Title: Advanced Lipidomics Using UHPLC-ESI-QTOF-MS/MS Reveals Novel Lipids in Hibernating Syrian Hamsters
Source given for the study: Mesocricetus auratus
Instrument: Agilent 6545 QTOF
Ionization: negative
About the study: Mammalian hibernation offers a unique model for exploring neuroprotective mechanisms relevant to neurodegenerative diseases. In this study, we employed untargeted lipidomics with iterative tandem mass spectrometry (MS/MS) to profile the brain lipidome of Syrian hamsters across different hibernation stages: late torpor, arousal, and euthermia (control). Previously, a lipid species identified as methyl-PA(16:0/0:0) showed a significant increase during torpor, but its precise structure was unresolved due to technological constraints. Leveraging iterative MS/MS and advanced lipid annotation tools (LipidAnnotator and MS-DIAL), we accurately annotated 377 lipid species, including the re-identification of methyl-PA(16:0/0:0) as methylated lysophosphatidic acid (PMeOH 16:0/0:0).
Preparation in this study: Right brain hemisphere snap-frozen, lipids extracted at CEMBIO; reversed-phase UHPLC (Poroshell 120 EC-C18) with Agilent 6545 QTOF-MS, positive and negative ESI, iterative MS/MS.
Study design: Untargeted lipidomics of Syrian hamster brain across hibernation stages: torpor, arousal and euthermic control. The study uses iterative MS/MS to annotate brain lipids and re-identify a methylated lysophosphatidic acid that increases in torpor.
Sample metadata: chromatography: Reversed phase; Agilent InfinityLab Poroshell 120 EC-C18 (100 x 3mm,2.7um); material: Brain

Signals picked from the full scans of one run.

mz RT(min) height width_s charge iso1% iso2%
762.508 7.64 2.4e4 6 1 46 12
850.572 7.73 2.4e4 6 1 46 16
661.481 7.76 1.1e4 7 1 40 -
840.575 7.76 4.7e3 7 - - -
876.587 7.81 1.5e4 7 1 52 21
761.512 7.90 1.4e4 7 1 46 14
738.507 7.95 9.2e3 7 - - -
816.575 7.96 6.1e3 9 - - -
381.373 7.96 4.0e3 35 - - -
687.498 7.98 2.8e5 7 1 41 8
739.511 7.98 4.6e3 7 - - -
769.499 8.00 8.6e3 8 1 42 -
795.528 8.01 5.8e3 7 - - -
836.580 8.06 4.4e3 7 - - -
834.577 8.07 2.7e4 7 1 46 -
876.587 8.08 4.5e3 7 - - -
902.602 8.13 5.9e3 8 1 59 25
860.592 8.14 1.3e4 7 1 54 18
940.000 8.15 1.1e4 98 - - -
714.515 8.18 1.0e4 9 - - -
713.512 8.19 2.3e4 9 - - -
821.544 8.21 7.5e3 9 1 43 -
737.512 8.24 1.6e4 7 1 46 -
701.513 8.34 4.4e4 8 1 40 -
852.587 8.35 6.7e3 7 1 49 -
473.400 8.44 6.8e4 10 1 32 -
746.512 8.49 6.1e3 8 - - -
886.608 8.49 1.2e4 8 1 52 18
727.528 8.56 4.2e3 10 1 49 -
863.565 8.62 9.6e3 9 - - -
864.572 8.63 5.0e3 9 - - -
890.602 8.66 4.3e3 8 1 58 -
836.592 8.73 1.3e4 8 1 47 -
884.607 8.75 4.6e3 8 1 52 -
856.576 8.75 4.3e3 7 - - -
806.582 8.75 8.5e3 6 1 31 -
803.607 8.75 6.2e3 7 1 30 -
778.560 8.76 1.4e4 7 1 44 35
828.599 8.76 7.1e3 7 1 48 -
742.584 8.77 5.5e4 8 1 42 10
